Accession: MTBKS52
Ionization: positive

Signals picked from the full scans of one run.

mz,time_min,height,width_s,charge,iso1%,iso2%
100.012,9.20,6.1e0,5,-,-,-
419.229,9.21,2.7e1,3,-,-,-
410.169,9.21,1.1e1,4,-,-,-
114.970,9.21,1.1e1,8,-,-,-
101.068,9.21,6.1e0,5,-,-,-
474.252,9.22,3.4e1,8,-,-,-
486.112,9.22,2.0e1,4,-,-,-
126.952,9.22,8.1e0,4,-,-,-
102.505,9.22,4.1e0,5,-,-,-
121.065,9.23,2.4e1,6,-,-,-
113.020,9.23,1.0e1,5,-,-,-
204.968,9.23,6.1e0,4,-,-,-
112.516,9.23,1.1e1,7,-,-,-
101.068,9.23,6.1e0,5,-,-,-
129.053,9.23,4.1e0,4,-,-,-
111.985,9.24,2.3e1,7,-,-,-
102.007,9.24,6.1e0,9,-,-,-
138.964,9.24,4.1e0,3,-,-,-
139.989,9.26,2.8e1,9,-,-,-
169.978,9.26,2.1e1,9,-,-,-
154.990,9.26,1.9e1,3,-,-,-
389.184,9.26,1.9e1,4,-,-,-
281.106,9.26,1.5e1,5,-,-,-
390.173,9.26,4.1e0,4,-,-,-
103.508,9.26,3.0e0,4,-,-,-
143.962,9.28,2.0e1,17,-,-,-
112.955,9.28,1.1e1,7,-,-,-
242.895,9.28,9.8e0,5,-,-,-
113.013,9.28,9.1e0,8,-,-,-
111.519,9.29,1.6e1,12,-,-,-
303.886,9.30,1.3e1,6,-,-,-
277.194,9.31,6.1e0,4,-,-,-
102.127,9.31,5.1e0,4,-,-,-
202.952,9.31,3.0e0,2,-,-,-
100.510,9.33,3.5e1,26,-,-,-
110.518,9.33,5.1e0,5,-,-,-
114.069,9.33,3.0e0,2,-,-,-
158.003,9.34,1.6e1,10,-,-,-
100.011,9.34,8.1e0,3,-,-,-
117.963,9.34,8.1e0,11,-,-,-
139.022,9.34,4.1e0,3,-,-,-
153.014,9.34,3.0e0,4,-,-,-
176.975,9.34,7.1e0,7,-,-,-
110.523,9.35,5.1e0,5,-,-,-
111.984,9.36,2.1e1,5,-,-,-
112.518,9.36,1.3e1,7,-,-,-
145.944,9.38,1.7e1,4,-,-,-
155.978,9.38,6.1e0,3,-,-,-
387.187,9.39,1.1e1,4,-,-,-
102.126,9.39,4.1e0,3,-,-,-
126.964,9.40,1.3e1,5,-,-,-
129.951,9.40,5.1e0,6,-,-,-
109.021,9.40,3.0e0,6,-,-,-
154.989,9.42,2.2e1,5,-,-,-
148.967,9.42,4.1e0,9,-,-,-
153.980,9.43,8.1e0,3,-,-,-
112.960,9.44,1.8e1,3,-,-,-
102.508,9.44,4.1e0,2,-,-,-
244.897,9.44,4.1e0,4,-,-,-
165.980,9.45,7.1e0,5,-,-,-
182.979,9.46,2.4e1,4,-,-,-
140.955,9.47,6.1e0,4,-,-,-
171.158,9.47,4.1e0,4,-,-,-
153.128,9.47,3.0e0,5,-,-,-
187.957,9.48,5.6e0,4,-,-,-
101.076,9.49,7.1e0,5,-,-,-
115.967,9.51,2.2e1,19,-,-,-
149.954,9.51,6.1e0,5,-,-,-
142.987,9.53,1.6e1,4,-,-,-
159.968,9.55,1.7e1,4,-,-,-
103.961,9.55,3.0e0,6,-,-,-
153.972,9.56,7.6e0,3,-,-,-
143.962,9.57,2.0e1,5,-,-,-
154.987,9.58,1.6e1,3,-,-,-
114.971,9.58,1.1e1,4,-,-,-
274.854,9.58,8.1e0,5,-,-,-
102.011,9.58,5.1e0,5,-,-,-
139.989,9.59,2.9e1,13,-,-,-
165.981,9.59,1.4e1,6,-,-,-
156.998,9.60,7.2e0,5,-,-,-
102.121,9.60,3.9e0,5,-,-,-
112.962,9.61,1.9e1,12,-,-,-
176.968,9.61,7.6e0,5,-,-,-
116.972,9.61,4.1e0,3,-,-,-
148.961,9.62,5.1e0,6,-,-,-
127.980,9.62,4.1e0,4,-,-,-
129.952,9.63,5.6e0,3,-,-,-
101.514,9.64,3.0e0,3,-,-,-
171.146,9.65,5.1e0,5,-,-,-
146.992,9.65,3.0e0,3,-,-,-
158.002,9.66,1.6e1,6,-,-,-
117.954,9.66,1.4e1,5,-,-,-
100.508,9.67,2.4e1,24,-,-,-
169.980,9.67,1.7e1,5,-,-,-
158.010,9.67,1.0e1,4,-,-,-
246.860,9.67,3.0e0,6,-,-,-
102.506,9.70,6.1e0,3,-,-,-
147.968,9.71,8.1e0,7,-,-,-
101.066,9.72,5.7e0,5,-,-,-
286.909,9.72,4.1e0,5,-,-,-
